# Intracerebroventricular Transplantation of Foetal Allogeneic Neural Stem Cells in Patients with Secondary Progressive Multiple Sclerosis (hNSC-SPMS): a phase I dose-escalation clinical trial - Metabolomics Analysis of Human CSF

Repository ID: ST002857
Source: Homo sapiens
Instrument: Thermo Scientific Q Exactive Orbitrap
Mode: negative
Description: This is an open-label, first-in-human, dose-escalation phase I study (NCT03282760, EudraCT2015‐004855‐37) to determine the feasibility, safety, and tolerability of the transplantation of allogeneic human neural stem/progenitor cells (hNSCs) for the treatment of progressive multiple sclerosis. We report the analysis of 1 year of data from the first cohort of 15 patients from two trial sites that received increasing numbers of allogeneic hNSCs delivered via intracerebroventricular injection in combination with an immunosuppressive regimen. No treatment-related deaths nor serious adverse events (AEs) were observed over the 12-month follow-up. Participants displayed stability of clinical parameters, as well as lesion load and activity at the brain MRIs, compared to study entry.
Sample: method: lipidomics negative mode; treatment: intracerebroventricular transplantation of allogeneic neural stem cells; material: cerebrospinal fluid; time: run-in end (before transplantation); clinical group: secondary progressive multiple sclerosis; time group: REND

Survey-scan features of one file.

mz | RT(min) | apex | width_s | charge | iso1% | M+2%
211.1700 | 2.01 | 1.5e4 | 6 | - | - | -
216.1138 | 2.01 | 1.2e4 | 11 | - | - | -
313.6564 | 2.02 | 7.4e4 | 4 | - | - | -
388.2708 | 2.02 | 6.7e4 | 4 | - | - | -
297.5813 | 2.02 | 6.0e4 | 4 | - | - | -
471.0661 | 2.02 | 5.2e4 | 4 | - | - | -
345.0324 | 2.02 | 4.2e4 | 5 | - | - | -
390.8828 | 2.02 | 3.7e4 | 3 | - | - | -
379.0007 | 2.02 | 3.6e4 | 5 | - | - | -
281.0152 | 2.02 | 2.4e4 | 6 | - | - | -
430.0479 | 2.02 | 2.2e4 | 4 | - | - | -
473.0629 | 2.02 | 2.2e4 | 3 | - | - | -
224.1287 | 2.02 | 2.0e4 | 40 | - | - | -
477.0920 | 2.02 | 1.9e4 | 5 | - | - | -
490.9997 | 2.02 | 1.9e4 | 3 | - | - | -
231.1347 | 2.02 | 1.6e4 | 40 | - | - | -
179.0705 | 2.02 | 1.5e4 | 36 | - | - | -
353.2007 | 2.03 | 2.8e4 | 2 | - | - | -
472.0662 | 2.03 | 2.8e4 | 5 | - | - | -
246.1247 | 2.03 | 2.7e4 | 4 | - | - | -
216.1237 | 2.03 | 2.2e4 | 18 | - | - | -
434.0118 | 2.03 | 1.8e4 | 4 | - | - | -
351.0523 | 2.03 | 1.7e4 | 14 | - | - | -
375.1810 | 2.03 | 1.5e4 | 11 | - | - | -
259.1201 | 2.03 | 1.3e4 | 4 | - | - | -
127.0000 | 2.03 | 9.8e3 | 6 | - | - | -
361.0811 | 2.03 | 2.5e4 | 4 | - | - | -
227.1399 | 2.03 | 2.3e4 | 11 | - | - | -
301.1445 | 2.03 | 2.2e4 | 30 | - | - | -
132.0442 | 2.03 | 1.5e4 | 42 | - | - | -
291.2004 | 2.04 | 6.6e4 | 8 | - | - | -
202.0287 | 2.04 | 5.1e4 | 5 | - | - | -
227.1076 | 2.04 | 2.3e4 | 11 | - | - | -
283.2282 | 2.04 | 2.0e4 | 11 | - | - | -
182.0928 | 2.04 | 1.8e4 | 11 | - | - | -
187.0870 | 2.04 | 1.6e4 | 9 | - | - | -
313.2384 | 2.04 | 1.3e4 | 6 | - | - | -
397.2257 | 2.05 | 2.3e4 | 4 | - | - | -
136.0504 | 2.05 | 1.5e4 | 2 | - | - | -
252.1351 | 2.05 | 1.4e4 | 3 | - | - | -
417.1921 | 2.05 | 1.3e4 | 4 | - | - | -
380.2814 | 2.05 | 1.1e4 | 2 | - | - | -
169.0861 | 2.05 | 1.0e4 | 5 | - | - | -
329.0733 | 2.06 | 2.6e4 | 5 | - | - | -
341.2079 | 2.06 | 1.7e4 | 10 | - | - | -
134.0460 | 2.06 | 1.6e4 | 5 | - | - | -
219.0070 | 2.06 | 1.5e4 | 3 | - | - | -
232.1090 | 2.06 | 1.4e4 | 9 | - | - | -
250.1196 | 2.07 | 1.8e4 | 11 | - | - | -
194.1180 | 2.07 | 1.6e4 | 10 | - | - | -
148.0506 | 2.07 | 1.1e4 | 3 | - | - | -
247.1703 | 2.07 | 2.4e4 | 5 | - | - | -
292.2034 | 2.07 | 1.6e4 | 5 | - | - | -
144.1019 | 2.07 | 1.6e4 | 35 | - | - | -
280.1668 | 2.07 | 1.2e4 | 5 | - | - | -
257.2396 | 2.08 | 2.4e4 | 33 | - | - | -
435.0656 | 2.08 | 2.1e4 | 3 | - | - | -
211.1335 | 2.08 | 1.7e4 | 9 | - | - | -
156.0657 | 2.08 | 1.4e4 | 8 | - | - | -
162.8925 | 2.08 | 1.3e4 | 6 | - | - | -
208.0974 | 2.08 | 1.2e4 | 3 | - | - | -
179.0931 | 2.08 | 1.2e4 | 4 | - | - | -
315.0218 | 2.09 | 2.7e4 | 8 | - | - | -
219.1135 | 2.09 | 2.7e4 | 41 | - | - | -
196.0973 | 2.09 | 1.8e4 | 10 | - | - | -
519.2966 | 2.09 | 1.3e4 | 5 | - | - | -
274.1565 | 2.09 | 1.3e4 | 2 | - | - | -
150.0549 | 2.10 | 2.0e4 | 22 | - | - | -
200.1286 | 2.10 | 1.5e4 | 7 | - | - | -
238.8917 | 2.11 | 1.2e4 | 4 | - | - | -
554.3464 | 2.11 | 3.2e4 | 7 | - | - | -
281.1510 | 2.11 | 1.6e4 | 8 | - | - | -
193.1088 | 2.11 | 1.3e4 | 4 | - | - | -
295.2282 | 2.11 | 1.2e4 | 7 | - | - | -
243.0358 | 2.11 | 1.0e4 | 4 | - | - | -
226.1195 | 2.11 | 9.9e3 | 4 | - | - | -
270.1541 | 2.11 | 9.7e3 | 4 | - | - | -
473.2830 | 2.12 | 3.5e4 | 4 | - | - | -
200.1732 | 2.12 | 2.9e4 | 13 | - | - | -
259.1192 | 2.13 | 2.7e4 | 4 | - | - | -
167.0898 | 2.13 | 2.1e4 | 28 | - | - | -
214.1890 | 2.13 | 1.5e4 | 39 | - | - | -
364.2859 | 2.13 | 1.5e4 | 7 | - | - | -
272.1507 | 2.13 | 1.4e4 | 6 | - | - | -
156.9800 | 2.13 | 1.3e4 | 5 | - | - | -
188.0099 | 2.13 | 1.3e4 | 6 | - | - | -
142.0863 | 2.13 | 1.2e4 | 6 | - | - | -
250.1449 | 2.14 | 2.0e4 | 12 | - | - | -
127.0864 | 2.14 | 1.6e4 | 11 | - | - | -
144.1019 | 2.14 | 1.5e4 | 3 | - | - | -
255.1716 | 2.14 | 1.2e4 | 4 | - | - | -
293.1797 | 2.15 | 5.7e4 | 5 | 1 | 29 | -
327.0942 | 2.15 | 2.9e4 | 3 | - | - | -
573.0906 | 2.15 | 1.7e4 | 4 | - | - | -
239.2014 | 2.15 | 1.5e4 | 19 | - | - | -
432.1244 | 2.15 | 1.4e4 | 5 | - | - | -
581.0489 | 2.15 | 1.2e4 | 4 | - | - | -
761.3912 | 2.15 | 1.2e4 | 4 | - | - | -
530.0488 | 2.15 | 1.1e4 | 3 | - | - | -
216.1138 | 2.15 | 1.1e4 | 4 | - | - | -
244.1554 | 2.16 | 1.3e4 | 6 | - | - | -
192.0772 | 2.16 | 1.0e4 | 3 | - | - | -
379.0006 | 2.16 | 3.4e4 | 5 | - | - | -
580.3618 | 2.16 | 2.0e4 | 2 | - | - | -
425.0701 | 2.17 | 3.7e4 | 9 | - | - | -
600.1099 | 2.17 | 3.0e4 | 3 | - | - | -
248.0798 | 2.17 | 1.3e4 | 8 | - | - | -
182.1180 | 2.17 | 1.2e4 | 8 | - | - | -
365.1640 | 2.17 | 1.2e4 | 3 | - | - | -
637.0347 | 2.18 | 3.4e4 | 3 | - | - | -
525.0413 | 2.18 | 2.6e4 | 5 | - | - | -
305.2158 | 2.18 | 2.5e4 | 4 | - | - | -
162.0664 | 2.18 | 1.7e4 | 6 | - | - | -
156.1020 | 2.18 | 1.7e4 | 5 | - | - | -
466.1114 | 2.18 | 1.3e4 | 7 | - | - | -
635.0371 | 2.18 | 6.5e4 | 3 | - | - | -
439.0688 | 2.18 | 6.3e4 | 3 | - | - | -
313.0432 | 2.18 | 5.7e4 | 2 | - | - | -
662.0556 | 2.18 | 4.0e4 | 4 | - | - | -
441.0657 | 2.18 | 3.5e4 | 2 | - | - | -
407.0869 | 2.18 | 3.1e4 | 4 | - | - | -
253.0754 | 2.18 | 2.2e4 | 5 | - | - | -
148.0506 | 2.18 | 1.6e4 | 5 | - | - | -
168.0017 | 2.18 | 1.4e4 | 8 | - | - | -
173.1174 | 2.18 | 1.3e4 | 11 | - | - | -
134.0461 | 2.18 | 1.3e4 | 4 | - | - | -
172.9934 | 2.18 | 1.0e4 | 4 | - | - | -
184.1335 | 2.18 | 9.6e3 | 5 | - | - | -
464.0591 | 2.19 | 2.5e4 | 2 | - | - | -
511.0070 | 2.19 | 2.5e4 | 2 | - | - | -
251.1401 | 2.19 | 1.9e4 | 12 | - | - | -
288.1817 | 2.19 | 1.7e4 | 11 | - | - | -
331.0526 | 2.20 | 8.8e4 | 5 | 1 | 22 | -
253.2172 | 2.20 | 8.4e4 | 13 | - | - | -
237.9923 | 2.20 | 1.2e4 | 3 | - | - | -
195.1134 | 2.22 | 6.5e4 | 135 | - | - | -
236.9710 | 2.22 | 5.8e4 | 61 | - | - | -
165.2627 | 2.22 | 5.1e4 | 4 | - | - | -
395.0680 | 2.22 | 4.6e4 | 4 | - | - | -
194.0928 | 2.22 | 2.4e4 | 8 | - | - | -
213.1854 | 2.23 | 1.1e5 | 67 | - | - | -
152.0048 | 2.23 | 9.9e4 | 4 | - | - | -
595.1010 | 2.23 | 9.9e4 | 4 | 1 | 60 | -
222.9367 | 2.23 | 8.6e4 | 4 | - | - | -
221.0488 | 2.23 | 7.8e4 | 4 | - | - | -
463.0954 | 2.23 | 7.7e4 | 4 | - | - | -
261.0417 | 2.23 | 6.4e4 | 4 | - | - | -
243.0602 | 2.23 | 5.8e4 | 5 | - | - | -
464.0962 | 2.23 | 4.9e4 | 8 | - | - | -
222.0602 | 2.23 | 4.2e4 | 4 | - | - | -
500.0726 | 2.23 | 4.1e4 | 7 | - | - | -
519.1035 | 2.23 | 4.1e4 | 13 | - | - | -
455.0488 | 2.23 | 3.4e4 | 5 | - | - | -
284.9917 | 2.23 | 3.4e4 | 6 | - | - | -
311.0626 | 2.23 | 2.4e4 | 5 | - | - | -
206.9962 | 2.24 | 9.8e4 | 4 | - | - | -
433.0300 | 2.24 | 9.0e4 | 7 | - | - | -
217.0389 | 2.24 | 7.4e4 | 84 | - | - | -
527.0202 | 2.24 | 7.4e4 | 3 | - | - | -
509.1180 | 2.24 | 5.8e4 | 3 | - | - | -
526.0904 | 2.24 | 5.2e4 | 5 | - | - | -
171.1018 | 2.24 | 4.7e4 | 112 | - | - | -
299.0508 | 2.24 | 4.4e4 | 3 | - | - | -
603.0568 | 2.24 | 3.9e4 | 4 | - | - | -
284.9743 | 2.24 | 3.9e4 | 7 | - | - | -
458.0654 | 2.24 | 3.5e4 | 4 | - | - | -
281.2489 | 2.24 | 3.5e4 | 5 | - | - | -
430.0476 | 2.24 | 3.1e4 | 4 | - | - | -
344.0390 | 2.24 | 2.9e4 | 5 | - | - | -
222.3162 | 2.24 | 2.9e4 | 4 | - | - | -
430.6907 | 2.24 | 2.6e4 | 3 | - | - | -
223.1225 | 2.24 | 7.6e4 | 4 | - | - | -
255.1348 | 2.24 | 4.7e4 | 11 | - | - | -
221.1541 | 2.24 | 2.6e4 | 4 | - | - | -
132.0442 | 2.24 | 2.1e4 | 5 | - | - | -
297.2436 | 2.25 | 1.0e5 | 30 | - | - | -
242.2207 | 2.25 | 5.4e4 | 4 | - | - | -
389.2909 | 2.25 | 3.1e4 | 7 | - | - | -
267.1713 | 2.25 | 2.4e4 | 4 | - | - | -
284.1699 | 2.25 | 2.4e4 | 9 | - | - | -
126.9037 | 2.25 | 2.3e4 | 8 | - | - | -
305.1977 | 2.26 | 6.0e4 | 21 | - | - | -
279.2331 | 2.26 | 4.9e4 | 5 | - | - | -
523.1349 | 2.26 | 3.8e4 | 13 | - | - | -
170.0813 | 2.26 | 3.1e4 | 10 | - | - | -
210.1243 | 2.26 | 2.5e4 | 5 | - | - | -
234.9758 | 2.27 | 9.8e4 | 96 | - | - | -
391.0196 | 2.27 | 7.0e4 | 4 | - | - | -
204.1139 | 2.27 | 2.7e4 | 4 | - | - | -
156.9799 | 2.27 | 1.8e4 | 2 | - | - | -
203.0282 | 2.29 | 3.2e4 | 5 | - | - | -
164.0707 | 2.29 | 2.1e4 | 9 | - | - | -
207.0873 | 2.30 | 7.3e4 | 5 | - | - | -
174.1127 | 2.30 | 2.7e4 | 3 | - | - | -
175.0868 | 2.30 | 2.4e4 | 8 | - | - | -
225.0615 | 2.31 | 1.1e5 | 5 | - | - | -
269.1511 | 2.31 | 7.6e4 | 15 | - | - | -
211.0459 | 2.31 | 7.0e4 | 11 | - | - | -
509.0826 | 2.31 | 5.4e4 | 8 | - | - | -
133.9848 | 2.31 | 5.4e4 | 4 | - | - | -
283.9949 | 2.31 | 4.9e4 | 9 | - | - | -
195.0145 | 2.31 | 4.9e4 | 3 | - | - | -
226.1444 | 2.31 | 4.3e4 | 36 | - | - | -
494.0705 | 2.31 | 4.0e4 | 3 | - | - | -
179.0557 | 2.31 | 3.9e4 | 11 | - | - | -
279.1719 | 2.31 | 3.0e4 | 4 | - | - | -
197.0927 | 2.31 | 2.0e4 | 4 | - | - | -
193.0351 | 2.31 | 1.0e5 | 4 | - | - | -
169.0336 | 2.31 | 9.5e4 | 4 | - | - | -
247.0311 | 2.31 | 9.5e4 | 4 | - | - | -
147.0292 | 2.31 | 7.1e4 | 4 | - | - | -
179.0193 | 2.31 | 6.7e4 | 4 | - | - | -
153.0021 | 2.31 | 6.6e4 | 5 | - | - | -
213.0252 | 2.31 | 4.3e4 | 6 | - | - | -
151.9873 | 2.31 | 4.2e4 | 5 | - | - | -
204.0259 | 2.31 | 2.3e4 | 4 | - | - | -
299.2592 | 2.32 | 7.0e4 | 19 | - | - | -
580.0704 | 2.32 | 6.8e4 | 5 | - | - | -
377.0395 | 2.32 | 5.8e4 | 11 | - | - | -
613.0760 | 2.32 | 4.4e4 | 9 | - | - | -
303.0026 | 2.32 | 4.2e4 | 5 | - | - | -
302.0228 | 2.32 | 3.7e4 | 9 | - | - | -
136.9720 | 2.32 | 3.3e4 | 3 | - | - | -
223.6759 | 2.32 | 3.3e4 | 3 | - | - | -
208.1085 | 2.32 | 2.0e4 | 8 | - | - | -
244.9975 | 2.33 | 1.1e5 | 6 | - | - | -
343.0526 | 2.33 | 8.8e4 | 9 | - | - | -
359.0476 | 2.33 | 8.7e4 | 7 | - | - | -
479.1082 | 2.33 | 7.0e4 | 10 | - | - | -
345.0321 | 2.33 | 6.1e4 | 6 | - | - | -
488.1085 | 2.33 | 5.3e4 | 6 | - | - | -
565.0183 | 2.33 | 5.1e4 | 5 | - | - | -
434.0119 | 2.33 | 5.0e4 | 6 | - | - | -
655.0683 | 2.33 | 4.9e4 | 6 | - | - | -
1357.2484 | 2.33 | 4.8e4 | 3 | - | - | -
203.0290 | 2.33 | 4.5e4 | 7 | - | - | -
455.0704 | 2.33 | 4.2e4 | 6 | - | - | -
465.0930 | 2.33 | 4.0e4 | 8 | - | - | -
653.0892 | 2.33 | 3.2e4 | 4 | - | - | -
224.6706 | 2.33 | 2.3e4 | 2 | - | - | -
148.8201 | 2.34 | 9.8e4 | 6 | - | - | -
471.0665 | 2.34 | 9.7e4 | 4 | - | - | -
208.9756 | 2.34 | 9.1e4 | 11 | - | - | -
490.9989 | 2.34 | 6.7e4 | 5 | - | - | -
507.1391 | 2.34 | 6.2e4 | 6 | - | - | -
472.0661 | 2.34 | 6.0e4 | 5 | - | - | -
306.9614 | 2.34 | 5.8e4 | 3 | - | - | -
154.9462 | 2.34 | 5.8e4 | 5 | - | - | -
287.0445 | 2.34 | 5.8e4 | 5 | - | - | -
389.2790 | 2.34 | 4.8e4 | 3 | - | - | -
493.1244 | 2.34 | 4.8e4 | 9 | - | - | -
186.1129 | 2.34 | 2.5e4 | 9 | - | - | -
152.9846 | 2.34 | 2.1e4 | 4 | - | - | -
232.9244 | 2.35 | 1.1e5 | 4 | - | - | -
437.0250 | 2.35 | 1.1e5 | 4 | 1 | 38 | -
473.1093 | 2.35 | 6.9e4 | 4 | - | - | -
274.9718 | 2.35 | 6.8e4 | 4 | - | - | -
305.9641 | 2.35 | 5.6e4 | 5 | - | - | -
491.0904 | 2.35 | 5.3e4 | 3 | - | - | -
527.0202 | 2.35 | 5.2e4 | 3 | - | - | -
453.0927 | 2.35 | 4.9e4 | 6 | - | - | -
539.0936 | 2.35 | 3.6e4 | 3 | - | - | -
431.0870 | 2.35 | 3.1e4 | 5 | - | - | -
209.0931 | 2.35 | 2.3e4 | 7 | - | - | -
127.0864 | 2.35 | 2.2e4 | 8 | - | - | -
127.0501 | 2.35 | 1.6e4 | 7 | - | - | -
576.0705 | 2.36 | 9.5e4 | 6 | - | - | -
604.0874 | 2.36 | 7.6e4 | 4 | - | - | -
623.1255 | 2.36 | 7.2e4 | 5 | 1 | 34 | -
397.2451 | 2.36 | 3.6e4 | 4 | - | - | -
297.1533 | 2.36 | 2.7e4 | 5 | - | - | -
191.0931 | 2.36 | 2.3e4 | 5 | - | - | -
223.1083 | 2.36 | 2.1e4 | 5 | - | - | -
188.0823 | 2.37 | 3.7e4 | 4 | - | - | -
202.0980 | 2.37 | 2.8e4 | 8 | - | - | -
167.0897 | 2.37 | 2.7e4 | 9 | - | - | -
219.1135 | 2.37 | 2.2e4 | 6 | - | - | -
291.1990 | 2.37 | 2.0e4 | 3 | - | - | -
371.1205 | 2.38 | 5.6e4 | 7 | - | - | -
436.2056 | 2.38 | 4.3e4 | 28 | - | - | -
214.1445 | 2.38 | 3.1e4 | 2 | - | - | -
262.1559 | 2.38 | 3.0e4 | 3 | - | - | -
204.1139 | 2.38 | 2.7e4 | 3 | - | - | -
270.1836 | 2.38 | 2.4e4 | 2 | - | - | -
159.0140 | 2.38 | 1.9e4 | 3 | - | - | -
230.1396 | 2.39 | 1.1e5 | 41 | - | - | -
313.0427 | 2.39 | 5.1e4 | 5 | - | - | -
333.1383 | 2.39 | 4.7e4 | 10 | - | - | -
148.0757 | 2.40 | 6.8e4 | 83 | - | - | -
655.4214 | 2.40 | 6.1e4 | 2 | - | - | -
168.1021 | 2.40 | 4.1e4 | 63 | - | - | -
184.0973 | 2.40 | 2.4e4 | 3 | - | - | -
171.1130 | 2.41 | 3.3e4 | 11 | - | - | -
153.0022 | 2.42 | 1.8e4 | 4 | - | - | -
598.1305 | 2.43 | 9.5e4 | 7 | - | - | -
396.0694 | 2.43 | 9.4e4 | 3 | - | - | -
473.2830 | 2.43 | 7.6e4 | 6 | - | - | -
359.0118 | 2.43 | 7.1e4 | 8 | - | - | -
397.0664 | 2.43 | 6.4e4 | 5 | - | - | -
659.0269 | 2.43 | 3.7e4 | 7 | - | - | -
159.9456 | 2.44 | 8.0e4 | 5 | - | - | -
222.0605 | 2.44 | 7.0e4 | 6 | - | - | -
155.0814 | 2.44 | 2.7e4 | 10 | - | - | -
358.9935 | 2.45 | 7.4e4 | 10 | - | - | -
316.0576 | 2.45 | 5.6e4 | 7 | - | - | -
509.0278 | 2.45 | 5.2e4 | 3 | - | - | -
647.1093 | 2.45 | 5.1e4 | 4 | - | - | -
212.1288 | 2.45 | 5.0e4 | 19 | - | - | -
239.1644 | 2.45 | 4.5e4 | 3 | - | - | -
141.0657 | 2.45 | 4.3e4 | 14 | - | - | -
137.0263 | 2.45 | 2.2e4 | 7 | - | - | -
511.0070 | 2.46 | 1.1e5 | 7 | - | - | -
683.0926 | 2.46 | 9.9e4 | 5 | - | - | -
575.1069 | 2.46 | 9.2e4 | 7 | - | - | -
391.0194 | 2.46 | 7.4e4 | 4 | - | - | -
645.0652 | 2.46 | 5.5e4 | 3 | - | - | -
759.0437 | 2.46 | 5.1e4 | 4 | 1 | 76 | -
285.0648 | 2.46 | 4.4e4 | 8 | - | - | -
466.0567 | 2.46 | 4.3e4 | 5 | - | - | -
317.0546 | 2.46 | 4.0e4 | 6 | - | - | -
143.0702 | 2.46 | 3.4e4 | 25 | - | - | -
261.0417 | 2.47 | 9.8e4 | 15 | - | - | -
154.0862 | 2.47 | 9.3e4 | 11 | - | - | -
259.1188 | 2.47 | 9.1e4 | 2 | - | - | -
531.0463 | 2.47 | 5.3e4 | 4 | - | - | -
203.0291 | 2.47 | 4.9e4 | 6 | - | - | -
573.0902 | 2.47 | 4.3e4 | 8 | - | - | -
554.3465 | 2.48 | 6.9e4 | 6 | - | - | -
149.0709 | 2.48 | 6.6e4 | 11 | - | - | -
525.2491 | 2.48 | 4.5e4 | 4 | - | - | -
464.0968 | 2.48 | 4.4e4 | 5 | - | - | -
436.2059 | 2.48 | 5.5e4 | 4 | - | - | -
182.0816 | 2.48 | 4.3e4 | 127 | - | - | -
177.1023 | 2.48 | 4.1e4 | 2 | - | - | -
151.0866 | 2.48 | 3.9e4 | 17 | - | - | -
473.2180 | 2.48 | 3.7e4 | 2 | - | - | -
139.0864 | 2.48 | 3.7e4 | 3 | - | - | -
664.0544 | 2.49 | 6.1e4 | 3 | - | - | -
453.0385 | 2.49 | 4.5e4 | 3 | - | - | -
325.1843 | 2.49 | 3.4e4 | 3 | - | - | -
197.1291 | 2.49 | 3.1e4 | 4 | - | - | -
223.1448 | 2.49 | 8.1e4 | 60 | - | - | -
663.0560 | 2.49 | 7.7e4 | 7 | - | - | -
600.1098 | 2.49 | 7.5e4 | 3 | - | - | -
506.0520 | 2.49 | 6.4e4 | 9 | - | - | -
507.0486 | 2.49 | 4.4e4 | 20 | - | - | -
493.0693 | 2.50 | 9.1e4 | 5 | - | - | -
327.0941 | 2.50 | 5.6e4 | 3 | - | - | -
525.0407 | 2.50 | 4.8e4 | 8 | - | - | -
390.3121 | 2.50 | 4.3e4 | 9 | - | - | -
463.0955 | 2.51 | 9.0e4 | 7 | - | - | -
494.0705 | 2.51 | 5.0e4 | 2 | - | - | -
407.2653 | 2.51 | 4.8e4 | 8 | - | - | -
313.0427 | 2.52 | 1.1e5 | 3 | - | - | -
407.0850 | 2.52 | 1.1e5 | 3 | - | - | -
138.0547 | 2.52 | 2.3e4 | 2 | - | - | -
170.1178 | 2.53 | 9.4e4 | 59 | - | - | -
321.0625 | 2.55 | 1.1e5 | 13 | - | - | -
157.0972 | 2.55 | 6.7e4 | 6 | - | - | -
164.8173 | 2.55 | 6.7e4 | 7 | - | - | -
450.0614 | 2.55 | 1.1e5 | 10 | - | - | -
224.6710 | 2.55 | 8.7e4 | 15 | - | - | -
192.9805 | 2.55 | 6.2e4 | 14 | - | - | -
371.0519 | 2.57 | 1.1e5 | 6 | - | - | -
460.8442 | 2.57 | 1.1e5 | 4 | - | - | -
242.1757 | 2.57 | 1.1e5 | 11 | - | - | -
243.0356 | 2.57 | 9.4e4 | 16 | - | - | -
905.2303 | 2.57 | 8.8e4 | 4 | - | - | -
171.1017 | 2.57 | 4.6e4 | 13 | - | - | -
432.1233 | 2.59 | 9.4e4 | 8 | - | - | -
150.0662 | 2.59 | 8.3e4 | 6 | - | - | -
149.1985 | 2.60 | 8.9e4 | 7 | - | - | -
285.2705 | 2.60 | 7.1e4 | 5 | - | - | -
228.1599 | 2.60 | 7.0e4 | 17 | - | - | -
143.0451 | 2.60 | 6.1e4 | 28 | - | - | -
746.3896 | 2.62 | 1.0e5 | 5 | - | - | -
649.1271 | 2.62 | 6.8e4 | 5 | - | - | -
849.2214 | 2.63 | 1.1e5 | 4 | - | - | -
407.2653 | 2.63 | 9.3e4 | 7 | - | - | -
910.1886 | 2.63 | 9.1e4 | 4 | - | - | -
359.0114 | 2.63 | 9.5e4 | 14 | - | - | -
137.0263 | 2.63 | 3.9e4 | 13 | - | - | -
279.2333 | 2.64 | 7.4e4 | 5 | - | - | -
149.0709 | 2.64 | 5.0e4 | 8 | - | - | -
140.0705 | 2.65 | 1.1e5 | 18 | - | - | -
579.1795 | 2.65 | 7.7e4 | 4 | - | - | -
317.0548 | 2.66 | 6.9e4 | 7 | - | - | -
222.1243 | 2.66 | 5.8e4 | 6 | - | - | -
157.0860 | 2.66 | 3.0e4 | 4 | - | - | -
747.1352 | 2.67 | 8.9e4 | 4 | - | - | -
655.0672 | 2.67 | 6.6e4 | 5 | - | - | -
151.0865 | 2.67 | 2.8e4 | 3 | - | - | -
699.0766 | 2.68 | 9.6e4 | 8 | - | - | -
985.2058 | 2.68 | 8.1e4 | 9 | - | - | -
348.0116 | 2.68 | 6.8e4 | 4 | - | - | -
660.0275 | 2.68 | 6.4e4 | 3 | - | - | -
159.9483 | 2.68 | 2.5e4 | 4 | - | - | -
567.0882 | 2.69 | 8.1e4 | 4 | - | - | -
209.1287 | 2.69 | 6.0e4 | 7 | - | - | -
168.1020 | 2.69 | 5.4e4 | 16 | - | - | -
